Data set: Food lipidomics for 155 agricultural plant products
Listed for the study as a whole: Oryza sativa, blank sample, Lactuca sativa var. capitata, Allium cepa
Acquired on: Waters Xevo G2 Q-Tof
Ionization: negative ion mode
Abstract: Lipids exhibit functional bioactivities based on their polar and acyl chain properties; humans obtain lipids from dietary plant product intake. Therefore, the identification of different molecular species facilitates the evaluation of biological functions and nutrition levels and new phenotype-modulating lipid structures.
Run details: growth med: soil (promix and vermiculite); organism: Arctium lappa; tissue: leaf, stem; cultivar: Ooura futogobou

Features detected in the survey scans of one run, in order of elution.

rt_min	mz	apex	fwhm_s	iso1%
7.22	142.885	2.2e2	7	-
7.23	545.502	4.7e2	2	-
7.23	743.646	2.5e2	3	-
7.23	818.610	3.7e2	1	-
7.23	158.976	5.1e2	6	-
7.23	938.531	3.0e2	5	-
7.23	699.499	1.7e2	2	-
7.24	1545.902	2.9e2	1	-
7.24	195.814	2.9e2	6	-
7.24	951.510	2.0e2	2	-
7.24	110.035	1.6e2	2	-
7.24	793.446	3.7e2	1	-
7.24	694.450	2.7e2	1	-
7.24	939.550	1.6e2	1	-
7.25	806.634	3.4e2	1	-
7.25	937.524	2.9e2	6	-
7.25	127.052	1.9e2	2	-
7.25	871.622	1.5e2	3	-
7.25	744.650	3.0e2	2	-
7.25	673.483	2.7e2	3	-
7.25	485.286	1.7e2	2	-
7.25	157.933	1.7e2	2	-
7.26	691.437	2.6e2	2	-
7.26	669.445	6.0e2	3	-
7.27	696.469	6.4e2	5	-
7.27	1446.972	3.3e2	3	-
7.27	1443.922	2.6e2	3	-
7.27	758.462	2.0e2	6	-
7.28	793.423	4.5e2	2	-
7.28	100.934	4.0e2	2	-
7.28	870.619	2.5e2	2	-
7.28	124.054	2.0e2	1	-
7.28	137.014	1.9e2	2	-
7.28	320.712	1.6e2	2	-
7.29	123.056	1.6e2	3	-
7.29	756.423	1.5e2	3	-
7.30	1470.933	2.7e2	2	-
7.30	545.492	4.2e2	4	-
7.30	100.932	4.0e2	2	-
7.30	197.803	2.2e2	3	-
7.30	485.281	1.9e2	5	-
7.30	951.505	1.5e2	4	-
7.31	691.428	2.3e2	3	-
7.31	320.716	2.0e2	4	-
7.31	1449.975	5.0e2	4	-
7.31	791.427	3.5e2	2	-
7.32	106.037	2.7e2	2	-
7.32	174.956	2.2e2	2	-
7.32	672.467	5.9e2	1	-
7.32	669.456	4.7e2	2	-
7.32	137.009	2.0e2	2	-
7.32	106.044	2.0e2	5	-
7.33	197.808	4.2e2	10	-
7.33	545.490	3.5e2	2	-
7.33	1450.983	2.6e2	4	-
7.33	187.942	2.2e2	3	-
7.33	870.631	2.8e2	1	-
7.34	142.884	2.9e2	3	-
7.34	794.714	2.0e2	1	-
7.34	793.423	2.6e2	2	-
7.34	134.031	2.0e2	3	-
7.34	826.565	1.8e2	2	-
7.34	769.442	2.4e2	4	-
7.35	144.879	5.2e2	2	-
7.35	534.529	4.0e2	4	-
7.35	199.806	3.6e2	1	-
7.35	669.446	3.6e2	2	-
7.35	1088.833	1.8e2	2	-
7.35	318.716	3.3e2	2	-
7.35	833.517	2.1e2	2	-
7.36	509.521	3.7e2	2	-
7.36	322.717	3.3e2	2	-
7.36	871.651	1.5e2	3	-
7.36	673.478	2.4e2	2	-
7.37	562.535	3.9e2	2	-
7.37	109.039	5.6e2	3	-
7.37	937.541	4.1e2	4	-
7.38	1443.917	2.3e2	2	-
7.38	1451.989	3.1e2	2	-
7.38	174.951	2.0e2	2	-
7.38	125.032	1.9e2	3	-
7.39	669.448	4.9e2	4	-
7.39	1449.978	4.9e2	3	-
7.39	1445.938	4.0e2	2	-
7.39	195.814	2.6e2	2	-
7.39	938.517	2.5e2	2	-
7.39	734.472	1.9e2	2	-
7.39	123.057	2.1e2	6	-
7.40	144.879	4.7e2	2	-
7.40	1452.004	3.9e2	2	-
7.40	134.035	1.7e2	2	-
7.40	670.465	3.9e2	2	-
7.40	169.872	2.2e2	1	-
7.40	199.807	2.0e2	3	-
7.41	142.886	1.7e2	2	-
7.41	673.466	2.5e2	1	-
7.41	769.434	1.9e2	1	-
7.41	146.879	1.6e2	2	-
7.42	1065.867	2.4e2	1	-
7.42	871.642	1.8e2	2	-
